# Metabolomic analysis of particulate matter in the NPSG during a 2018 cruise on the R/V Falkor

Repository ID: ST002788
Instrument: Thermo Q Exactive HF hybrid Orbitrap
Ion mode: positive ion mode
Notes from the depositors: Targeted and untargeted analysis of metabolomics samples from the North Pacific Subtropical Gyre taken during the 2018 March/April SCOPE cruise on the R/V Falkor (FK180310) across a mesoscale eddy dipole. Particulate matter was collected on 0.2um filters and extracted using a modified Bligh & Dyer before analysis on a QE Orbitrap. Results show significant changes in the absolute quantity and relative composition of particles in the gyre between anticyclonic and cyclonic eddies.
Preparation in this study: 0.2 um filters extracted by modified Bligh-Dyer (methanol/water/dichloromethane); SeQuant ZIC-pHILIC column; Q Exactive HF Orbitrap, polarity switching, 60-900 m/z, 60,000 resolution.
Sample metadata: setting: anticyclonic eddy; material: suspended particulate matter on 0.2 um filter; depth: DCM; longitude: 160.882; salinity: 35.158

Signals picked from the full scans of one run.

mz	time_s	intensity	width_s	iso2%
67.055	3	1.3e5	4	-
69.034	3	5.9e4	4	-
142.086	5	2.1e5	4	-
140.071	5	1.6e5	5	-
126.091	5	1.4e5	77	-
142.123	6	1.4e5	6	-
93.022	6	1.3e5	10	-
448.290	8	2.4e5	23	-
144.066	8	2.2e5	4	-
128.071	8	1.9e5	9	-
145.134	8	1.8e5	6	-
478.301	8	1.6e5	55	-
140.034	8	1.4e5	5	-
212.164	8	1.3e5	5	-
138.055	8	1.2e5	13	-
388.269	8	1.0e5	188	-
299.258	8	9.7e4	5	-
292.212	8	2.5e5	117	-
278.196	8	1.4e5	120	-
310.310	8	1.4e5	4	-
336.326	8	1.2e5	5	-
128.107	8	7.7e4	26	-
260.186	9	1.6e5	130	-
173.117	9	6.4e4	19	-
232.154	10	1.5e5	330	-
215.164	10	1.1e5	17	-
169.050	10	9.3e4	5	-
83.050	10	7.4e4	21	-
151.148	10	6.6e4	12	-
127.112	10	6.4e4	8	-
322.222	11	1.5e5	125	-
183.138	11	8.5e4	327	-
248.186	11	8.2e4	50	-
185.154	11	7.9e4	77	-
167.143	11	7.4e4	15	-
143.070	11	7.3e4	26	-
122.060	11	6.8e4	14	-
112.084	11	6.6e4	7	-
207.102	11	6.5e4	30	-
291.200	12	6.4e4	80	-
71.050	12	6.1e4	18	-
294.155	13	6.5e4	5	-
321.210	14	1.1e5	119	-
289.165	14	5.8e4	7	-
256.154	15	5.2e4	10	-
318.227	16	2.3e5	130	-
283.115	16	5.6e4	9	-
331.175	16	5.5e4	9	-
140.071	16	5.4e4	10	-
136.076	17	1.5e5	68	-
167.118	17	6.2e4	45	-
302.232	17	5.9e4	7	-
149.117	18	9.8e4	153	-
94.547	18	6.2e4	7	-
320.243	18	5.3e4	4	-
409.263	19	8.0e4	92	-
267.122	19	5.7e4	14	-
482.296	20	6.4e4	19	-
338.181	20	5.4e4	15	-
452.286	22	7.6e4	34	-
341.158	22	6.2e4	11	-
404.264	23	2.3e5	204	-
330.191	23	1.6e5	127	-
307.195	23	1.2e5	120	-
363.221	23	1.1e5	244	-
452.249	23	6.8e4	7	-
379.216	23	6.6e4	6	-
231.123	23	6.3e4	39	-
347.226	23	6.0e4	44	-
299.185	23	5.6e4	7	-
365.237	23	1.2e5	121	-
424.291	23	6.2e4	11	-
344.243	25	5.6e4	9	-
380.264	25	5.4e4	5	-
270.170	25	5.2e4	8	-
198.113	27	5.6e4	7	-
96.089	27	5.4e4	5	-
103.956	27	5.2e4	11	-
357.967	28	5.9e4	8	-
349.242	31	5.7e4	8	-
237.112	31	5.7e4	6	-
140.021	31	5.6e4	12	-
366.249	32	2.3e5	122	-
147.984	32	6.6e4	10	-
214.107	32	5.9e4	9	-
294.155	32	5.6e4	13	-
142.123	33	6.7e4	46	-
289.165	33	6.4e4	19	-
256.155	33	5.6e4	17	-
164.107	33	5.4e4	18	-
122.071	33	5.3e4	8	-
143.107	33	5.1e4	7	-
295.190	34	6.0e4	34	-
350.254	35	1.0e5	204	-
174.039	35	8.8e4	89	-
198.113	35	4.7e4	4	-
452.249	38	6.0e4	41	-
271.116	38	5.6e4	32	-
438.270	39	1.7e5	124	-
393.232	39	6.4e4	14	-
